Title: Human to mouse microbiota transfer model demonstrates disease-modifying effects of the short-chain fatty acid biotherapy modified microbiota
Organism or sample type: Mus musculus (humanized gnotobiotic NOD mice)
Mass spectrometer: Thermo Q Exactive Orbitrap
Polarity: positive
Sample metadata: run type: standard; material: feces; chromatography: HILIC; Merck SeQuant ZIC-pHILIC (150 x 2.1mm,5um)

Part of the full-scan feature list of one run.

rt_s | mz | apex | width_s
745 | 498.342 | 8.2e4 | 4
745 | 268.191 | 8.1e4 | 15
745 | 608.795 | 8.0e4 | 7
746 | 152.057 | 2.1e5 | 15
746 | 302.565 | 1.2e5 | 21
746 | 227.199 | 9.4e4 | 9
746 | 284.222 | 7.6e4 | 8
747 | 884.794 | 1.5e5 | 76
747 | 190.013 | 1.2e5 | 9
747 | 170.129 | 1.0e5 | 40
747 | 376.860 | 8.6e4 | 5
747 | 228.232 | 8.3e4 | 11
747 | 244.202 | 7.7e4 | 22
748 | 210.061 | 1.5e5 | 17
748 | 213.124 | 1.5e5 | 30
748 | 530.824 | 1.3e5 | 34
748 | 228.902 | 9.3e4 | 25
749 | 174.039 | 3.2e5 | 15
749 | 340.192 | 1.6e5 | 9
749 | 171.186 | 1.2e5 | 50
749 | 454.382 | 9.0e4 | 27
749 | 166.072 | 7.9e4 | 6
750 | 212.062 | 3.4e5 | 5
750 | 362.023 | 9.8e4 | 8
750 | 348.257 | 9.6e4 | 32
750 | 310.201 | 8.6e4 | 10
750 | 401.248 | 8.3e4 | 10
750 | 236.181 | 8.3e4 | 9
751 | 212.112 | 3.9e5 | 8
751 | 212.130 | 3.8e5 | 9
751 | 212.068 | 3.5e5 | 9
751 | 340.329 | 1.9e5 | 9
751 | 442.902 | 1.7e5 | 35
751 | 340.204 | 1.6e5 | 9
751 | 552.812 | 1.4e5 | 56
751 | 453.410 | 1.4e5 | 12
751 | 302.900 | 8.9e4 | 12
751 | 630.775 | 8.2e4 | 12
752 | 90.091 | 2.2e5 | 258
752 | 147.113 | 8.3e4 | 18
752 | 244.191 | 8.0e4 | 14
752 | 606.826 | 7.8e4 | 7
753 | 197.129 | 1.0e5 | 9
753 | 276.145 | 9.7e4 | 14
753 | 114.066 | 7.7e4 | 38
753 | 398.842 | 7.6e4 | 16
754 | 100.112 | 2.2e5 | 23
754 | 230.991 | 1.6e5 | 15
754 | 373.258 | 1.0e5 | 7
755 | 362.242 | 1.6e5 | 15
755 | 212.015 | 1.4e5 | 4
755 | 183.102 | 9.6e4 | 22
755 | 143.155 | 7.5e4 | 15
756 | 192.051 | 2.8e5 | 28
756 | 194.104 | 9.3e4 | 19
756 | 118.065 | 7.9e4 | 10
756 | 270.895 | 7.5e4 | 9
757 | 212.079 | 3.5e5 | 8
757 | 158.165 | 1.2e5 | 32
757 | 396.219 | 9.6e4 | 15
757 | 203.053 | 9.4e4 | 17
757 | 138.055 | 7.9e4 | 10
758 | 732.798 | 1.5e5 | 24
758 | 250.189 | 1.3e5 | 10
758 | 392.288 | 1.2e5 | 22
758 | 116.107 | 8.5e4 | 101
758 | 128.944 | 7.3e4 | 5
759 | 212.123 | 2.9e5 | 43
759 | 476.329 | 2.3e5 | 140
759 | 340.316 | 1.4e5 | 34
759 | 462.851 | 1.1e5 | 11
759 | 710.817 | 1.0e5 | 18
759 | 227.139 | 8.8e4 | 14
759 | 229.155 | 7.5e4 | 21
759 | 608.795 | 8.7e4 | 17
759 | 629.841 | 8.4e4 | 5
759 | 101.984 | 7.4e4 | 7
760 | 464.883 | 3.1e5 | 133
760 | 215.017 | 8.4e4 | 20
761 | 212.062 | 3.8e5 | 14
761 | 106.972 | 2.0e5 | 140
761 | 212.139 | 1.3e5 | 8
761 | 142.123 | 1.0e5 | 27
761 | 340.691 | 9.3e4 | 13
761 | 774.790 | 7.6e4 | 10
762 | 100.112 | 2.6e5 | 12
762 | 317.172 | 1.5e5 | 66
762 | 212.015 | 1.3e5 | 4
762 | 620.821 | 1.1e5 | 13
762 | 651.820 | 9.7e4 | 19
762 | 690.806 | 8.8e4 | 14
762 | 679.573 | 8.3e4 | 38
762 | 224.186 | 8.0e4 | 20
763 | 472.378 | 1.6e5 | 93
763 | 236.181 | 9.2e4 | 12
763 | 482.820 | 8.3e4 | 14
763 | 164.072 | 7.9e4 | 5
763 | 326.281 | 7.7e4 | 16
764 | 640.833 | 1.0e5 | 11
764 | 245.150 | 7.4e4 | 13
